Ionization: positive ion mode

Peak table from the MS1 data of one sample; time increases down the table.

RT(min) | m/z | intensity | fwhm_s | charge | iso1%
0.70 | 227.998 | 1.7e1 | 4 | - | -
0.70 | 985.794 | 1.5e1 | 4 | - | -
0.71 | 130.047 | 6.0e1 | 3 | - | -
0.71 | 525.911 | 6.0e1 | 3 | - | -
0.71 | 614.882 | 6.0e1 | 3 | - | -
0.71 | 300.911 | 5.6e1 | 4 | - | -
0.71 | 528.890 | 5.2e1 | 3 | - | -
0.71 | 100.028 | 5.2e1 | 4 | - | -
0.71 | 498.915 | 5.0e1 | 3 | - | -
0.71 | 499.894 | 5.0e1 | 3 | - | -
0.71 | 123.042 | 4.9e1 | 5 | - | -
0.71 | 301.909 | 4.4e1 | 3 | - | -
0.71 | 446.836 | 4.3e1 | 4 | - | -
0.71 | 582.898 | 4.3e1 | 3 | - | -
0.71 | 327.900 | 4.2e1 | 4 | - | -
0.71 | 713.809 | 3.3e1 | 3 | - | -
0.71 | 152.038 | 3.2e1 | 3 | - | -
0.71 | 583.911 | 3.2e1 | 2 | - | -
0.71 | 272.960 | 3.1e1 | 4 | - | -
0.71 | 265.939 | 3.0e1 | 3 | - | -
0.71 | 871.827 | 2.7e1 | 4 | - | -
0.71 | 153.038 | 2.5e1 | 4 | - | -
0.71 | 115.996 | 2.4e1 | 4 | - | -
0.71 | 468.920 | 2.4e1 | 4 | - | -
0.71 | 172.069 | 2.3e1 | 4 | - | -
0.71 | 224.911 | 1.8e1 | 3 | - | -
0.72 | 756.851 | 5.5e1 | 3 | - | -
0.72 | 611.898 | 4.9e1 | 4 | - | -
0.72 | 584.900 | 4.6e1 | 4 | - | -
0.72 | 285.901 | 4.5e1 | 4 | - | -
0.72 | 783.813 | 3.6e1 | 4 | - | -
0.72 | 110.264 | 3.5e1 | 3 | - | -
0.72 | 754.870 | 3.5e1 | 4 | - | -
0.72 | 232.932 | 3.5e1 | 4 | - | -
0.72 | 726.871 | 3.3e1 | 3 | - | -
0.72 | 646.833 | 3.2e1 | 3 | - | -
0.72 | 274.977 | 2.8e1 | 3 | - | -
0.72 | 681.846 | 2.6e1 | 3 | - | -
0.72 | 261.037 | 2.5e1 | 3 | - | -
0.72 | 841.824 | 2.4e1 | 3 | - | -
0.72 | 328.903 | 2.1e1 | 4 | - | -
0.72 | 928.793 | 2.0e1 | 3 | - | -
0.72 | 115.990 | 1.8e1 | 4 | - | -
0.72 | 226.909 | 1.5e1 | 3 | - | -
0.72 | 216.919 | 1.4e1 | 4 | - | -
0.73 | 296.949 | 5.3e1 | 4 | - | -
0.73 | 496.914 | 4.7e1 | 3 | - | -
0.73 | 443.882 | 4.4e1 | 4 | - | -
0.73 | 481.866 | 4.2e1 | 4 | - | -
0.73 | 787.806 | 3.5e1 | 4 | - | -
0.73 | 705.802 | 2.1e1 | 3 | - | -
0.73 | 788.777 | 2.0e1 | 4 | - | -
0.73 | 800.783 | 1.7e1 | 2 | - | -
0.73 | 149.052 | 1.5e1 | 5 | - | -
0.74 | 500.899 | 3.8e1 | 4 | - | -
0.74 | 145.040 | 1.8e1 | 4 | - | -
0.84 | 131.060 | 4.4e1 | 5 | - | -
0.85 | 120.069 | 6.1e1 | 4 | - | -
0.85 | 134.051 | 6.0e1 | 9 | - | -
0.85 | 176.897 | 3.3e1 | 3 | - | -
0.86 | 249.046 | 5.0e1 | 4 | - | -
0.90 | 133.061 | 2.0e1 | 3 | - | -
0.91 | 415.198 | 5.1e1 | 2 | - | -
0.91 | 462.193 | 4.7e1 | 3 | - | -
0.91 | 1579.503 | 4.5e1 | 3 | - | -
0.92 | 112.053 | 5.8e1 | 2 | - | -
0.92 | 152.060 | 5.6e1 | 3 | - | -
0.92 | 523.201 | 5.3e1 | 2 | - | -
0.92 | 1749.542 | 5.2e1 | 2 | - | -
0.92 | 322.094 | 5.2e1 | 3 | - | -
0.92 | 115.041 | 4.1e1 | 4 | - | -
0.92 | 354.120 | 3.1e1 | 3 | - | -
0.92 | 146.092 | 3.0e1 | 4 | - | -
0.92 | 106.055 | 1.3e1 | 4 | - | -
0.93 | 268.106 | 6.1e1 | 4 | - | -
0.93 | 645.176 | 5.2e1 | 4 | - | -
0.93 | 634.266 | 3.8e1 | 2 | - | -
0.94 | 738.151 | 6.1e1 | 4 | - | -
0.94 | 576.109 | 3.4e1 | 4 | - | -
0.95 | 805.183 | 2.9e1 | 6 | - | -
0.96 | 860.127 | 2.5e1 | 5 | - | -
0.96 | 106.055 | 1.3e1 | 4 | - | -
0.96 | 519.006 | 4.1e1 | 4 | - | -
0.96 | 499.130 | 2.3e1 | 6 | - | -
0.96 | 898.092 | 1.2e1 | 3 | - | -
0.97 | 501.039 | 3.0e1 | 7 | - | -
0.97 | 881.086 | 1.2e1 | 3 | - | -
0.98 | 652.949 | 4.2e1 | 3 | - | -
0.99 | 212.845 | 2.1e1 | 5 | - | -
1.00 | 157.015 | 2.4e1 | 4 | - | -
1.00 | 531.061 | 1.7e1 | 5 | - | -
1.01 | 489.196 | 3.5e1 | 4 | - | -
1.01 | 189.045 | 2.1e1 | 5 | - | -
1.02 | 776.126 | 1.8e1 | 5 | - | -
1.03 | 116.073 | 1.6e1 | 7 | - | -
1.04 | 102.059 | 2.5e1 | 4 | - | -
1.04 | 361.948 | 1.2e1 | 4 | - | -
1.05 | 495.018 | 3.9e1 | 7 | - | -
1.05 | 935.104 | 1.2e1 | 5 | - | -
1.06 | 102.054 | 1.5e1 | 5 | - | -
1.07 | 127.042 | 3.1e1 | 9 | - | -
1.07 | 145.055 | 1.8e1 | 9 | - | -
1.07 | 440.030 | 1.1e1 | 5 | - | -
1.07 | 205.960 | 1.4e1 | 6 | - | -
1.07 | 175.126 | 1.2e1 | 5 | - | -
1.07 | 739.177 | 1.2e1 | 3 | - | -
1.08 | 335.066 | 2.4e1 | 5 | - | -
1.10 | 219.030 | 1.6e1 | 6 | - | -
1.11 | 245.012 | 1.2e1 | 3 | - | -
1.12 | 495.027 | 2.6e1 | 7 | - | -
1.12 | 277.975 | 3.5e1 | 4 | - | -
1.12 | 189.047 | 2.6e1 | 6 | - | -
1.12 | 275.996 | 2.4e1 | 3 | - | -
1.12 | 105.112 | 1.4e1 | 7 | - | -
1.12 | 147.032 | 1.2e1 | 3 | - | -
1.14 | 243.006 | 3.0e1 | 4 | - | -
1.14 | 134.051 | 2.2e1 | 3 | - | -
1.14 | 106.055 | 1.1e1 | 5 | - | -
1.15 | 139.008 | 4.1e1 | 5 | - | -
1.15 | 393.990 | 3.1e1 | 4 | - | -
1.15 | 215.021 | 2.1e1 | 9 | - | -
1.15 | 589.085 | 2.0e1 | 5 | - | -
1.15 | 451.993 | 1.5e1 | 4 | - | -
1.16 | 139.003 | 4.2e1 | 7 | - | -
1.16 | 517.019 | 2.3e1 | 5 | - | -
1.16 | 205.958 | 1.8e1 | 5 | - | -
1.16 | 143.043 | 1.4e1 | 3 | - | -
1.16 | 333.970 | 1.1e1 | 3 | - | -
1.18 | 129.023 | 5.2e1 | 11 | - | -
1.18 | 365.107 | 3.9e1 | 3 | - | -
1.18 | 543.131 | 2.2e1 | 3 | - | -
1.18 | 141.965 | 1.5e1 | 13 | - | -
1.18 | 383.091 | 4.4e1 | 6 | - | -
1.18 | 265.021 | 2.5e1 | 4 | - | -
1.18 | 305.141 | 1.1e1 | 9 | - | -
1.19 | 102.093 | 1.7e1 | 7 | - | -
1.20 | 157.018 | 4.1e1 | 15 | - | -
1.20 | 147.078 | 2.9e1 | 7 | - | -
1.20 | 361.998 | 1.4e1 | 4 | - | -
1.21 | 453.003 | 1.4e1 | 6 | - | -
1.22 | 363.008 | 3.8e1 | 5 | - | -
1.23 | 396.040 | 2.7e1 | 5 | - | -
1.23 | 113.968 | 2.4e1 | 10 | - | -
1.24 | 189.043 | 3.4e1 | 16 | - | -
1.24 | 118.091 | 3.2e1 | 3 | - | -
1.24 | 277.039 | 3.0e1 | 5 | - | -
1.24 | 128.956 | 1.1e1 | 7 | - | -
1.25 | 155.005 | 1.1e1 | 4 | - | -
1.26 | 265.019 | 2.6e1 | 3 | - | -
1.26 | 495.020 | 1.5e1 | 4 | - | -
1.26 | 163.098 | 1.5e1 | 6 | - | -
1.28 | 130.051 | 2.5e1 | 4 | - | -
1.29 | 201.951 | 1.1e1 | 4 | - | -
1.29 | 460.206 | 1.5e1 | 3 | - | -
1.30 | 514.138 | 4.1e1 | 4 | - | -
1.30 | 101.027 | 1.5e1 | 3 | - | -
1.32 | 543.147 | 3.4e1 | 3 | - | -
1.32 | 115.042 | 2.2e1 | 12 | - | -
1.33 | 136.065 | 4.5e1 | 3 | - | -
1.33 | 157.022 | 3.0e1 | 5 | - | -
1.37 | 127.043 | 1.4e1 | 4 | - | -
1.38 | 141.962 | 4.3e1 | 13 | - | -
1.40 | 131.097 | 1.1e1 | 5 | - | -
1.41 | 102.093 | 1.3e1 | 6 | - | -
1.43 | 130.053 | 2.7e1 | 5 | - | -
1.46 | 320.151 | 4.5e1 | 5 | - | -
1.46 | 263.956 | 1.9e1 | 5 | - | -
1.47 | 452.002 | 2.4e1 | 5 | - | -
1.47 | 113.967 | 2.3e1 | 10 | - | -
1.49 | 449.975 | 3.8e1 | 6 | - | -
1.49 | 125.027 | 2.9e1 | 4 | - | -
1.49 | 131.093 | 1.5e1 | 6 | - | -
1.49 | 102.091 | 1.2e1 | 5 | - | -
1.50 | 113.027 | 5.3e1 | 5 | - | -
1.50 | 277.042 | 5.0e1 | 3 | - | -
1.50 | 143.040 | 4.8e1 | 5 | - | -
1.50 | 141.019 | 3.1e1 | 4 | - | -
1.50 | 405.990 | 2.8e1 | 5 | - | -
1.50 | 130.048 | 2.2e1 | 5 | - | -
1.50 | 589.076 | 1.5e1 | 10 | - | -
1.51 | 157.018 | 5.4e1 | 9 | - | -
1.51 | 222.066 | 3.9e1 | 5 | - | -
1.51 | 335.956 | 2.8e1 | 3 | - | -
1.51 | 123.017 | 1.7e1 | 4 | - | -
1.52 | 111.010 | 4.6e1 | 7 | - | -
1.52 | 450.984 | 2.6e1 | 5 | - | -
1.52 | 442.974 | 2.5e1 | 3 | - | -
1.52 | 682.918 | 1.5e1 | 3 | - | -
1.53 | 409.024 | 5.4e1 | 5 | - | -
1.53 | 147.033 | 4.7e1 | 5 | - | -
1.53 | 201.962 | 2.9e1 | 7 | - | -
1.53 | 291.963 | 1.9e1 | 6 | - | -
1.53 | 485.028 | 1.6e1 | 4 | - | -
1.53 | 147.084 | 1.4e1 | 4 | - | -
1.53 | 588.083 | 1.3e1 | 2 | - | -
1.54 | 111.012 | 6.1e1 | 7 | - | -
1.54 | 440.989 | 5.0e1 | 7 | - | -
1.54 | 187.114 | 1.8e1 | 3 | - | -
1.55 | 175.030 | 4.3e1 | 7 | - | -
1.55 | 115.046 | 1.3e1 | 3 | - | -
1.56 | 364.064 | 1.5e1 | 2 | - | -
1.59 | 114.072 | 1.0e1 | 6 | - | -
1.61 | 568.146 | 4.7e1 | 3 | 1 | 23
1.61 | 328.585 | 1.2e1 | 3 | - | -
1.62 | 130.092 | 1.9e1 | 6 | - | -
1.62 | 391.020 | 1.8e1 | 5 | - | -
1.69 | 256.141 | 1.9e1 | 4 | - | -
1.70 | 322.094 | 2.2e1 | 4 | - | -
1.71 | 102.095 | 1.6e1 | 3 | - | -
1.72 | 143.965 | 1.8e1 | 3 | - | -
1.73 | 128.957 | 1.7e1 | 4 | - | -
1.76 | 155.009 | 2.0e1 | 7 | - | -
1.78 | 158.968 | 2.9e1 | 7 | - | -
1.78 | 128.954 | 1.7e1 | 9 | - | -
1.78 | 148.063 | 1.9e1 | 8 | - | -
1.78 | 104.107 | 1.9e1 | 6 | - | -
1.78 | 364.076 | 1.9e1 | 3 | - | -
1.79 | 385.090 | 4.5e1 | 6 | - | -
1.79 | 741.136 | 1.4e1 | 3 | - | -
1.80 | 696.085 | 5.3e1 | 3 | - | -
1.80 | 538.138 | 3.2e1 | 3 | - | -
1.80 | 190.077 | 2.6e1 | 3 | - | -
1.80 | 148.059 | 2.1e1 | 5 | - | -
1.80 | 130.975 | 1.8e1 | 5 | - | -
1.81 | 313.580 | 2.5e1 | 4 | - | -
1.81 | 673.178 | 2.1e1 | 5 | - | -
1.81 | 217.126 | 1.4e1 | 3 | - | -
1.83 | 102.093 | 1.5e1 | 11 | - | -
1.85 | 612.101 | 1.2e1 | 3 | - | -
1.85 | 130.977 | 1.2e1 | 3 | - | -
1.86 | 524.212 | 2.8e1 | 6 | - | -
1.86 | 205.041 | 1.8e1 | 3 | - | -
1.87 | 166.066 | 5.8e1 | 4 | - | -
1.87 | 484.123 | 5.3e1 | 4 | - | -
1.87 | 219.059 | 1.1e1 | 4 | - | -
1.88 | 119.053 | 3.0e1 | 6 | - | -
1.88 | 159.034 | 1.7e1 | 7 | - | -
1.88 | 814.260 | 1.4e1 | 4 | - | -
1.88 | 128.959 | 1.3e1 | 4 | - | -
1.89 | 290.988 | 3.7e1 | 4 | - | -
1.89 | 308.088 | 3.0e1 | 4 | - | -
1.89 | 275.571 | 1.3e1 | 3 | - | -
1.89 | 316.091 | 3.3e1 | 3 | - | -
1.89 | 217.960 | 2.7e1 | 4 | - | -
1.89 | 328.155 | 2.1e1 | 5 | - | -
1.90 | 233.157 | 3.7e1 | 4 | - | -
1.90 | 322.597 | 1.5e1 | 3 | - | -
1.91 | 142.053 | 1.9e1 | 3 | - | -
1.91 | 242.163 | 1.2e1 | 6 | - | -
1.92 | 170.050 | 4.6e1 | 5 | - | -
1.93 | 169.017 | 3.7e1 | 4 | - | -
1.95 | 229.162 | 5.2e1 | 9 | - | -
1.95 | 141.962 | 5.0e1 | 3 | - | -
1.95 | 636.092 | 1.2e1 | 4 | - | -
1.95 | 357.216 | 2.1e1 | 3 | - | -
1.97 | 260.168 | 5.0e1 | 5 | 1 | 20
1.97 | 411.023 | 1.7e1 | 4 | - | -
1.97 | 589.120 | 1.3e1 | 2 | - | -
1.98 | 121.066 | 2.5e1 | 5 | - | -
1.99 | 175.117 | 1.2e1 | 4 | - | -
2.00 | 128.954 | 2.0e1 | 4 | - | -
2.00 | 311.139 | 1.7e1 | 4 | - | -
2.00 | 155.008 | 1.5e1 | 6 | - | -
2.01 | 649.239 | 1.7e1 | 5 | - | -
2.02 | 116.074 | 4.9e1 | 5 | - | -
2.03 | 258.152 | 6.0e1 | 4 | - | -
2.04 | 288.210 | 3.0e1 | 3 | - | -
2.06 | 171.120 | 1.2e1 | 5 | - | -
2.07 | 186.957 | 1.7e1 | 3 | - | -
2.10 | 260.170 | 1.8e1 | 3 | - | -
2.10 | 326.187 | 1.6e1 | 4 | - | -
2.10 | 114.079 | 1.5e1 | 8 | - | -
2.10 | 307.088 | 1.0e1 | 9 | - | -
2.11 | 130.973 | 2.0e1 | 8 | - | -
2.11 | 268.112 | 4.7e1 | 6 | - | -
2.11 | 246.152 | 2.5e1 | 6 | - | -
2.11 | 201.128 | 1.6e1 | 5 | - | -
2.11 | 130.088 | 1.1e1 | 5 | - | -
2.13 | 230.165 | 2.0e1 | 2 | - | -
2.14 | 113.968 | 5.0e1 | 8 | - | -
2.14 | 166.093 | 1.1e1 | 7 | - | -
2.15 | 260.067 | 2.3e1 | 4 | - | -
2.15 | 260.173 | 1.3e1 | 4 | - | -
2.16 | 203.149 | 3.4e1 | 5 | - | -
2.17 | 478.124 | 3.3e1 | 4 | - | -
2.19 | 481.117 | 2.9e1 | 4 | - | -
2.20 | 569.141 | 2.0e1 | 4 | - | -
2.20 | 186.958 | 1.4e1 | 4 | - | -
2.21 | 158.966 | 4.6e1 | 18 | - | -
2.21 | 130.967 | 2.6e1 | 3 | - | -
2.21 | 102.093 | 1.7e1 | 6 | - | -
2.21 | 317.203 | 1.6e1 | 5 | - | -
2.21 | 565.151 | 1.5e1 | 4 | - | -
2.22 | 102.096 | 2.1e1 | 20 | - | -
2.22 | 166.088 | 1.5e1 | 6 | - | -
2.23 | 355.154 | 2.1e1 | 4 | - | -
2.24 | 574.145 | 1.3e1 | 5 | - | -
2.25 | 160.081 | 5.0e1 | 4 | - | -
2.25 | 358.218 | 1.9e1 | 3 | - | -
2.26 | 491.213 | 3.4e1 | 2 | - | -
2.26 | 389.210 | 1.3e1 | 3 | - | -
2.26 | 111.020 | 1.3e1 | 13 | - | -
2.27 | 130.971 | 2.6e1 | 4 | - | -
2.27 | 239.110 | 2.2e1 | 3 | - | -
2.30 | 206.050 | 1.6e1 | 3 | - | -
2.30 | 109.027 | 1.3e1 | 4 | - | -
2.31 | 109.031 | 1.2e1 | 7 | - | -
2.32 | 120.084 | 1.5e1 | 4 | - | -
2.33 | 331.200 | 2.1e1 | 4 | - | -
2.33 | 283.132 | 6.0e1 | 4 | - | -
2.34 | 286.149 | 4.4e1 | 5 | - | -
2.36 | 374.113 | 5.8e1 | 3 | - | -
2.36 | 113.966 | 5.4e1 | 16 | - | -
2.36 | 215.142 | 4.8e1 | 4 | - | -
2.36 | 166.089 | 1.8e1 | 10 | - | -
2.37 | 304.156 | 1.1e1 | 3 | - | -
2.38 | 155.008 | 2.5e1 | 9 | - | -
2.38 | 114.975 | 1.3e1 | 2 | - | -
2.38 | 114.075 | 1.1e1 | 4 | - | -
2.40 | 158.965 | 5.3e1 | 13 | - | -
2.41 | 328.206 | 4.3e1 | 3 | - | -
2.41 | 162.021 | 1.9e1 | 5 | - | -
2.42 | 321.098 | 4.4e1 | 5 | - | -
2.43 | 158.009 | 1.6e1 | 9 | - | -
2.44 | 169.055 | 4.9e1 | 3 | - | -
2.44 | 187.064 | 2.9e1 | 3 | - | -
2.44 | 260.195 | 2.2e1 | 4 | - | -
2.44 | 186.961 | 1.6e1 | 5 | - | -
2.45 | 247.134 | 5.4e1 | 3 | - | -
2.45 | 261.048 | 2.2e1 | 3 | - | -
2.45 | 138.056 | 1.2e1 | 4 | - | -
2.45 | 201.128 | 1.1e1 | 4 | - | -
2.46 | 215.144 | 2.9e1 | 6 | - | -
2.48 | 102.092 | 2.1e1 | 5 | - | -
2.49 | 111.019 | 1.7e1 | 6 | - | -
2.50 | 390.200 | 2.1e1 | 4 | - | -
2.50 | 279.107 | 1.9e1 | 3 | - | -
2.50 | 116.071 | 1.6e1 | 4 | - | -
2.54 | 103.056 | 3.8e1 | 3 | - | -
2.54 | 107.053 | 2.7e1 | 4 | - | -
2.54 | 319.150 | 1.4e1 | 3 | - | -
2.57 | 100.077 | 1.4e1 | 4 | - | -
2.58 | 395.139 | 3.6e1 | 3 | - | -
2.59 | 344.094 | 5.4e1 | 2 | - | -
2.59 | 311.131 | 4.1e1 | 4 | - | -
2.59 | 288.205 | 2.6e1 | 3 | - | -
2.59 | 143.961 | 1.2e1 | 3 | - | -
2.59 | 114.077 | 1.2e1 | 11 | - | -
2.60 | 130.970 | 2.7e1 | 12 | - | -
2.60 | 128.957 | 2.5e1 | 6 | - | -
2.60 | 206.053 | 2.7e1 | 4 | - | -
2.60 | 158.007 | 1.7e1 | 7 | - | -
2.60 | 111.978 | 1.2e1 | 3 | - | -
2.61 | 158.966 | 5.4e1 | 11 | - | -
2.61 | 332.187 | 2.8e1 | 4 | - | -
2.61 | 221.088 | 2.8e1 | 4 | - | -
2.62 | 229.121 | 1.1e1 | 3 | - | -
2.64 | 155.037 | 2.3e1 | 5 | - | -
2.65 | 113.968 | 5.1e1 | 21 | - | -
2.65 | 195.124 | 3.4e1 | 4 | - | -
2.65 | 371.012 | 2.4e1 | 3 | - | -
2.65 | 157.135 | 1.4e1 | 5 | - | -
2.66 | 318.194 | 4.1e1 | 4 | - | -
2.66 | 382.180 | 3.0e1 | 4 | - | -
2.67 | 158.964 | 4.9e1 | 10 | 1 | 17
2.67 | 186.959 | 1.8e1 | 8 | - | -
2.69 | 128.953 | 2.7e1 | 4 | - | -
2.70 | 202.110 | 4.1e1 | 3 | - | -
2.71 | 132.104 | 1.6e1 | 4 | - | -
2.71 | 114.078 | 1.1e1 | 5 | - | -
2.72 | 331.200 | 2.4e1 | 5 | - | -
2.72 | 166.091 | 1.1e1 | 9 | - | -
2.73 | 173.130 | 2.7e1 | 3 | - | -
2.73 | 114.975 | 1.3e1 | 17 | - | -
2.73 | 116.073 | 1.1e1 | 3 | - | -
2.75 | 158.087 | 2.1e1 | 6 | - | -
2.76 | 102.092 | 2.0e1 | 15 | - | -
2.77 | 159.030 | 3.0e1 | 3 | - | -
2.77 | 114.970 | 1.4e1 | 3 | - | -
2.78 | 114.975 | 1.3e1 | 17 | - | -
2.79 | 516.241 | 3.3e1 | 3 | - | -
2.79 | 115.969 | 1.1e1 | 6 | - | -
2.80 | 111.022 | 2.0e1 | 11 | - | -
2.82 | 155.010 | 2.9e1 | 8 | - | -
2.83 | 158.001 | 1.2e1 | 4 | - | -
2.84 | 132.104 | 2.8e1 | 5 | - | -
2.84 | 259.054 | 2.3e1 | 7 | - | -
2.84 | 204.145 | 2.2e1 | 3 | - | -
2.84 | 157.138 | 1.2e1 | 3 | - | -
2.86 | 262.137 | 4.8e1 | 2 | - | -
2.86 | 189.128 | 4.8e1 | 4 | - | -
2.88 | 816.401 | 2.3e1 | 4 | - | -
2.88 | 130.014 | 1.1e1 | 6 | - | -
2.89 | 360.224 | 3.9e1 | 3 | - | -
2.91 | 247.132 | 4.5e1 | 3 | - | -
2.92 | 614.227 | 2.5e1 | 4 | - | -
2.93 | 319.149 | 5.3e1 | 3 | - | -
2.93 | 350.071 | 4.8e1 | 2 | - | -
2.93 | 342.219 | 6.1e1 | 4 | - | -
2.93 | 135.102 | 3.0e1 | 3 | - | -
